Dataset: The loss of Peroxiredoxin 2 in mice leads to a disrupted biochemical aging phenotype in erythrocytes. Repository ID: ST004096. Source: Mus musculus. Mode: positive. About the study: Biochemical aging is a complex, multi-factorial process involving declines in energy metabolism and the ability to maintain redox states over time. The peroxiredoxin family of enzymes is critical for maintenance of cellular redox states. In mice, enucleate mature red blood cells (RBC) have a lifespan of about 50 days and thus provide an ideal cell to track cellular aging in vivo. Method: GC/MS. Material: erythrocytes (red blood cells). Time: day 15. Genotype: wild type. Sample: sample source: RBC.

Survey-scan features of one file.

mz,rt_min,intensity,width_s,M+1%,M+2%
325.6,14.72,3.3e5,2,-,-
140.3,14.72,2.9e5,2,-,-
329.4,14.72,1.7e7,1,26,4
368.4,14.72,9.6e6,1,26,5
328.4,14.72,4.9e6,1,-,-
247.3,14.72,3.7e6,2,23,7
458.4,14.72,2.8e6,1,42,11
132.1,14.72,2.1e6,2,-,-
94.2,14.72,2.0e6,2,-,-
128.1,14.72,2.0e6,2,-,-
144.2,14.72,1.9e6,1,-,-
134.2,14.72,1.9e6,2,-,-
275.3,14.72,1.8e6,2,27,9
443.5,14.72,1.7e6,1,30,10
219.3,14.72,1.6e6,2,-,-
111.1,14.72,1.6e6,2,-,-
189.2,14.72,1.3e6,1,-,-
233.3,14.72,1.3e6,2,-,-
177.2,14.72,1.3e6,2,-,-
201.2,14.72,1.3e6,1,-,-
301.3,14.72,1.3e6,1,-,-
205.3,14.72,1.2e6,2,-,-
193.2,14.72,1.1e6,2,-,-
68.2,14.72,1.0e6,1,-,-
80.1,14.72,9.9e5,2,-,-
245.3,14.72,9.8e5,1,-,-
246.3,14.72,9.7e5,2,-,-
274.3,14.72,9.3e5,2,-,-
259.3,14.72,9.2e5,1,-,-
191.2,14.72,9.1e5,2,-,-
72.1,14.72,8.7e5,2,-,-
70.1,14.72,8.6e5,2,-,-
366.9,14.72,8.5e5,1,-,-
228.3,14.72,8.4e5,2,-,-
179.2,14.72,8.2e5,2,-,-
227.2,14.72,8.0e5,1,-,-
352.6,14.72,7.9e5,1,-,-
340.4,14.72,7.8e5,1,-,-
260.3,14.72,7.6e5,2,-,-
104.1,14.72,6.2e5,2,-,-
172.2,14.72,5.6e5,1,-,-
188.3,14.72,5.4e5,1,-,-
204.3,14.72,5.4e5,2,-,-
195.2,14.72,4.9e5,1,-,-
216.3,14.72,4.7e5,2,-,-
186.2,14.72,4.6e5,2,-,-
241.3,14.72,4.4e5,1,-,-
365.9,14.72,4.4e5,1,-,-
192.2,14.72,4.2e5,2,-,-
324.7,14.72,4.2e5,2,-,-
182.1,14.72,4.1e5,1,-,-
234.3,14.72,3.8e5,2,-,-
457.3,14.72,3.8e5,1,-,-
54.1,14.72,3.8e5,1,-,-
232.4,14.72,3.8e5,2,-,-
176.2,14.72,3.5e5,2,-,-
194.2,14.72,3.3e5,2,-,-
89.1,14.72,3.3e5,2,-,-
351.3,14.72,3.2e5,1,-,-
184.2,14.72,3.2e5,2,-,-
342.3,14.72,3.2e5,2,-,-
314.4,14.72,3.1e5,1,-,-
168.2,14.72,3.1e5,2,-,-
311.3,14.72,3.1e5,1,-,-
90.2,14.72,3.0e5,2,-,-
129.0,14.73,2.4e7,1,18,24
73.0,14.73,1.9e7,1,12,-
75.0,14.73,1.2e7,1,-,-
95.1,14.73,9.8e6,1,11,24
121.1,14.73,8.7e6,1,17,-
119.1,14.73,8.0e6,1,-,-
57.1,14.73,7.9e6,1,5,7
81.1,14.73,7.6e6,1,13,-
353.4,14.73,7.5e6,1,27,5
55.1,14.73,7.2e6,1,-,-
107.1,14.73,6.9e6,1,-,-
145.1,14.73,6.8e6,1,-,-
69.1,14.73,6.0e6,1,-,-
105.1,14.73,5.5e6,1,-,-
71.1,14.73,5.5e6,1,-,-
133.1,14.73,5.2e6,1,-,-
93.1,14.73,5.1e6,1,-,-
91.1,14.73,5.0e6,1,-,-
120.1,14.73,4.9e6,1,-,-
109.1,14.73,4.8e6,1,-,-
159.2,14.73,4.7e6,2,-,-
79.0,14.73,4.5e6,1,-,-
147.2,14.73,4.4e6,1,-,-
143.1,14.73,4.0e6,1,-,-
161.2,14.73,3.8e6,1,-,-
67.1,14.73,3.8e6,1,-,-
135.1,14.73,3.4e6,2,-,-
255.3,14.73,3.3e6,1,25,9
213.2,14.73,3.3e6,1,-,-
83.1,14.73,3.1e6,2,12,29
160.2,14.73,3.1e6,1,-,-
117.1,14.73,3.0e6,1,-,-
123.1,14.73,2.9e6,2,-,-
163.2,14.73,2.5e6,2,-,-
149.2,14.73,2.3e6,2,-,-
